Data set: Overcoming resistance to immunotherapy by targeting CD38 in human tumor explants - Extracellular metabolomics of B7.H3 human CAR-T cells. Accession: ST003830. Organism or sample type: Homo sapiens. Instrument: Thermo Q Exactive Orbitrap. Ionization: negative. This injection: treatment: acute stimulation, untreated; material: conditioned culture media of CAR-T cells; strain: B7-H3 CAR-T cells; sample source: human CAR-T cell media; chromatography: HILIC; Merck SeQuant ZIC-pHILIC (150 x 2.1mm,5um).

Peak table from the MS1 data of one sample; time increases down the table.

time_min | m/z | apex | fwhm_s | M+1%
18.24 | 294.825 | 3.4e5 | 16 | -
18.24 | 260.905 | 2.6e5 | 20 | -
18.26 | 480.737 | 1.1e6 | 16 | -
18.26 | 292.827 | 1.1e6 | 15 | -
18.26 | 414.765 | 6.7e5 | 15 | -
18.26 | 97.984 | 5.2e5 | 24 | -
18.26 | 482.735 | 4.3e5 | 15 | -
18.26 | 416.763 | 2.6e5 | 15 | -
18.28 | 602.675 | 3.3e5 | 15 | -
18.28 | 374.773 | 2.8e5 | 14 | -
18.44 | 144.975 | 1.4e6 | 11 | -
18.62 | 144.975 | 1.3e6 | 19 | -
18.62 | 145.062 | 3.5e5 | 7 | -
18.64 | 101.024 | 1.4e6 | 60 | -
18.64 | 140.978 | 8.9e5 | 7 | -
18.64 | 83.025 | 5.8e5 | 6 | -
18.64 | 99.020 | 2.8e5 | 5 | -
18.64 | 111.020 | 2.7e5 | 5 | -
18.68 | 334.896 | 1.8e6 | 7 | -
18.68 | 400.868 | 1.4e6 | 7 | -
18.68 | 268.924 | 1.4e6 | 7 | -
18.68 | 416.841 | 1.2e6 | 22 | 6
18.68 | 294.903 | 1.1e6 | 7 | -
18.68 | 456.834 | 5.8e5 | 20 | -
18.68 | 440.860 | 5.5e5 | 5 | -
18.68 | 173.104 | 3.4e5 | 13 | -
18.68 | 522.805 | 2.9e5 | 22 | -
18.68 | 506.831 | 2.5e5 | 6 | -
18.68 | 355.872 | 2.5e5 | 8 | -
18.78 | 116.928 | 1.2e6 | 13 | -
18.92 | 83.025 | 2.7e5 | 6 | -
19.26 | 116.928 | 1.3e6 | 34 | -
19.26 | 683.270 | 6.4e5 | 34 | 28
19.30 | 89.024 | 1.8e6 | 67 | -
19.40 | 94.993 | 1.0e6 | 5 | -
19.92 | 94.993 | 1.2e6 | 33 | -
